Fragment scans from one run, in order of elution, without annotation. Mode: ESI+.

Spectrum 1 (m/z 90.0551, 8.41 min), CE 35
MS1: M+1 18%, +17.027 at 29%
72.081:100 90.055:19 77.979:13

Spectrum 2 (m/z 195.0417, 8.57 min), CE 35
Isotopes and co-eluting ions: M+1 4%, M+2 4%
148.033:100 91.050:31 102.028:27 149.036:23 105.000:14 86.990:10 195.042:7 178.016:6

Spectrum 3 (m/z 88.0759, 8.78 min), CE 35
72.081:100 72.560:14 51.454:11

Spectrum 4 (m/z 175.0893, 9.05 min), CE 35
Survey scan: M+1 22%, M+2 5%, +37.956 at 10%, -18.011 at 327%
159.076:100 113.071:82 158.081:55 131.035:45 70.066:38 116.098:30 53.959:25

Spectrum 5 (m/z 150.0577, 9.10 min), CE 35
86.051:100 132.056:52 104.062:38 85.048:35 103.059:13 133.060:6 132.102:5

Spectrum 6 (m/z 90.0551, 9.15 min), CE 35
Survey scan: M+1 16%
72.081:100 58.065:15 81.203:14 62.717:12

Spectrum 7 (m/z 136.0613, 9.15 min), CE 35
136.061:100 91.054:6

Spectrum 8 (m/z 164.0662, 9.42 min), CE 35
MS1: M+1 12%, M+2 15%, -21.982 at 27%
124.087:100 120.081:76 149.023:60 118.086:57 102.022:35 68.951:30 108.030:29

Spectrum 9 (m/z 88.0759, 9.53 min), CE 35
72.081:100 56.252:14 83.313:13 53.649:11 62.934:11

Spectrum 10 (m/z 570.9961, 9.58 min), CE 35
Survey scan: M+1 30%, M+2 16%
136.061:100 232.082:40 316.906:37 468.015:33 178.072:29 376.906:17 529.970:13 250.093:12 97.028:12 388.049:12 298.895:11 450.003:10 433.949:10 415.939:9

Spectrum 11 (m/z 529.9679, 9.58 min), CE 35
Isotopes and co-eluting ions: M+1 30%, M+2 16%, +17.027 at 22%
136.061:100 316.906:30 97.029:24 232.082:22 468.014:19 178.072:19 200.932:14 250.092:14 388.048:13 280.898:11 296.952:10 298.895:8 214.071:7 216.987:6

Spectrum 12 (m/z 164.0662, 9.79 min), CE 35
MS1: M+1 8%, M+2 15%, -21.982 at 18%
120.081:100 124.087:81 149.023:56 96.828:32 160.624:29 84.483:27

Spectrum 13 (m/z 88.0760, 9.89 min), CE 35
72.081:100 58.276:13 63.997:12

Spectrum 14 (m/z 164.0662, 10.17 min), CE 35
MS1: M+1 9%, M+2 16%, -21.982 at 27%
120.081:100 118.086:91 124.087:79 149.024:56 120.032:53 72.982:36

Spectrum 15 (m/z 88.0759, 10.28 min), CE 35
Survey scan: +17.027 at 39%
72.081:100 70.066:12 56.025:9 52.391:8

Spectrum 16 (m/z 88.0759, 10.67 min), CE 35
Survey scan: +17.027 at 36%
72.081:100 76.707:16 54.075:16 86.570:14

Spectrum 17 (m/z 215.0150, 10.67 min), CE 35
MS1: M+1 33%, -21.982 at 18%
215.016:100 90.092:26 99.025:24 137.941:22 189.869:21

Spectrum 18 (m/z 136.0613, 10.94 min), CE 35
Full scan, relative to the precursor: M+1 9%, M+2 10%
136.061:100 72.281:4 131.621:4 72.357:4 62.248:3 57.943:3

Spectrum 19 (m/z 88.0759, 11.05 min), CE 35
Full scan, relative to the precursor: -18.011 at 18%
72.081:100 70.066:20 69.022:14 66.090:12

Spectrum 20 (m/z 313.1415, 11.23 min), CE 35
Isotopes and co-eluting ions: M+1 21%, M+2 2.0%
91.054:100 149.023:51 193.133:8

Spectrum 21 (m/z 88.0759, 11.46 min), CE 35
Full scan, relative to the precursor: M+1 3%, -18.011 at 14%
72.081:100 53.004:11 68.907:10 57.975:10

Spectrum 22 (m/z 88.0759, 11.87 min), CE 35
72.081:100 75.033:13 71.880:12 84.921:12 50.043:11

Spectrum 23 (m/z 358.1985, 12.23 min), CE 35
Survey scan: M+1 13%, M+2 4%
212.094:100

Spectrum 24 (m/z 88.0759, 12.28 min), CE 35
72.081:100 75.235:15 75.759:14

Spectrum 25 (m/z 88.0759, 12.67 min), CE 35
72.081:100 82.751:20 56.000:20 62.923:17 51.892:17 54.587:16

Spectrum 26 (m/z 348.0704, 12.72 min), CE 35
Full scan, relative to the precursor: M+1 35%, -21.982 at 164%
91.287:100 238.052:88 315.155:74 273.612:73 102.205:66 76.537:64 59.269:60 152.574:59 52.343:59 52.389:58

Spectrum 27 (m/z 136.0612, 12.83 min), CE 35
136.061:100 91.286:9 68.419:6 74.021:6 89.451:5

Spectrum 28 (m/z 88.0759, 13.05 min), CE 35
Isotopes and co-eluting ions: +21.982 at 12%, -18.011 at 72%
72.081:100 85.786:14 79.329:13 84.704:13 53.794:13 80.301:12 57.905:12 58.996:11

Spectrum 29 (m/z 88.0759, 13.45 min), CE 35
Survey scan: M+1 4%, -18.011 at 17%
72.081:100 57.883:14

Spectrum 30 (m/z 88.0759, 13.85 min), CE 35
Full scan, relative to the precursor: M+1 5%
72.081:100 68.239:18 52.058:16

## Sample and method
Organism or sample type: Mus musculus
Instrument: Thermo Q Exactive Orbitrap
Sample: genotype: wild type dam; treatment: 13C-glucose infusion of dam for 3 hours; health: normal pregnancy (euglycemic); material: fetal brain; time: embryonic day 12; chromatography: HILIC; SeQuant ZIC-HILIC (150 x 2.1mm,5um)
Data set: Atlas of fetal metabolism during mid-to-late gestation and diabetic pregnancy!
